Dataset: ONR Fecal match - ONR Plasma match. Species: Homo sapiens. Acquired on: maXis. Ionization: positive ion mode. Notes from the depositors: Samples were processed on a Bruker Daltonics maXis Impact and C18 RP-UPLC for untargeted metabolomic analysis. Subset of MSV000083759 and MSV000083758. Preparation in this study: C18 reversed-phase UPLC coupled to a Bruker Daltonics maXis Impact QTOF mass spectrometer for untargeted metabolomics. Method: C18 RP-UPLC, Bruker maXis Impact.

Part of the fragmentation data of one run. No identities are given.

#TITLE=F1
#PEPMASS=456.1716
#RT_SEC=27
| m/z | Abund |
| --- | --- |
| 456.1716 | 100 |
| 390.2106 | 18 |
| 279.1778 | 17 |
| 345.1375 | 9 |
| 249.0119 | 5 |

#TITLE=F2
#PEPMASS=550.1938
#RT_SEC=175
| m/z | Abund |
| --- | --- |
| 303.0845 | 100 |
| 304.0892 | 24 |
| 151.0375 | 18 |
| 305.0897 | 7 |
| 123.0422 | 5 |

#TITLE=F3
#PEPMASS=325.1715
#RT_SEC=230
| m/z | Abund |
| --- | --- |
| 136.0743 | 100 |
| 126.0899 | 87 |
| 164.0699 | 58 |
| 182.0800 | 45 |
| 83.0851 | 43 |
| 137.0582 | 38 |
| 263.1622 | 27 |
| 165.0531 | 24 |
| 307.1539 | 12 |
| 183.0640 | 8 |
| 127.0919 | 6 |
| 84.0885 | 5 |
| 183.0849 | 5 |
| 249.1083 | 5 |
| 323.1815 | 5 |
| 200.0929 | 5 |
| 308.1484 | 4 |
| 189.0897 | 4 |
| 215.0539 | 4 |
| 194.0220 | 4 |
| 131.0853 | 4 |

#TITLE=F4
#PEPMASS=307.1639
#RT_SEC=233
| m/z | Abund |
| --- | --- |
| 164.0691 | 100 |
| 136.0743 | 66 |
| 138.0905 | 51 |
| 152.0677 | 8 |
| 165.0717 | 7 |
| 122.0569 | 6 |
| 124.0723 | 6 |
| 137.0769 | 4 |
| 98.9741 | 4 |

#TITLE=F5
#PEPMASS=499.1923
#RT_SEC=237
| m/z | Abund |
| --- | --- |
| 499.1953 | 100 |
| 496.2818 | 24 |
| 267.1553 | 14 |
| 181.0486 | 14 |
| 497.2668 | 9 |
| 253.1389 | 8 |
| 140.0644 | 6 |
| 268.1573 | 5 |

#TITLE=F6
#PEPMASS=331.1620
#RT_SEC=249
| m/z | Abund |
| --- | --- |
| 331.1607 | 100 |
| 206.0738 | 13 |
| 123.0425 | 12 |
| 229.0759 | 12 |
| 211.0657 | 7 |
| 84.0815 | 5 |
| 158.0908 | 5 |
| 143.0864 | 5 |
| 247.0843 | 5 |
| 135.0775 | 4 |
| 167.0731 | 4 |

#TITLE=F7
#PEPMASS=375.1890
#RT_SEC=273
| m/z | Abund |
| --- | --- |
| 204.0615 | 100 |
| 375.1880 | 70 |
| 205.0638 | 11 |
| 206.0446 | 8 |
| 329.1410 | 7 |
| 179.0365 | 6 |
| 373.1657 | 5 |
| 246.0457 | 5 |

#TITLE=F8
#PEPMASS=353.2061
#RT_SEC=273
| m/z | Abund |
| --- | --- |
| 164.0690 | 100 |
| 136.0743 | 26 |
| 182.0800 | 11 |
| 351.2143 | 10 |
| 165.0728 | 10 |

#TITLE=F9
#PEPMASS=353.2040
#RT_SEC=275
| m/z | Abund |
| --- | --- |
| 164.0690 | 100 |
| 136.0736 | 31 |
| 351.2149 | 24 |
| 166.0834 | 22 |
| 182.0799 | 11 |
| 165.0718 | 8 |
| 148.0754 | 6 |
| 335.1892 | 6 |
| 126.0904 | 5 |
| 130.0635 | 5 |
| 149.0772 | 5 |
| 296.0881 | 4 |
| 351.1699 | 4 |
| 263.1197 | 4 |

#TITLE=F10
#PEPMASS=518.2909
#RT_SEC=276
| m/z | Abund |
| --- | --- |
| 398.3416 | 100 |
| 518.2903 | 57 |
| 399.3445 | 31 |
| 400.3475 | 5 |

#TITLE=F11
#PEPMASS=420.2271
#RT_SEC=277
| m/z | Abund |
| --- | --- |
| 295.1431 | 100 |
| 417.3547 | 34 |
| 296.1461 | 20 |
| 418.3583 | 4 |
| 235.1222 | 4 |
| 126.0893 | 4 |

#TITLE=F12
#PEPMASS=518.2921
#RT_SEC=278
| m/z | Abund |
| --- | --- |
| 398.3416 | 100 |
| 518.2917 | 50 |
| 399.3458 | 28 |
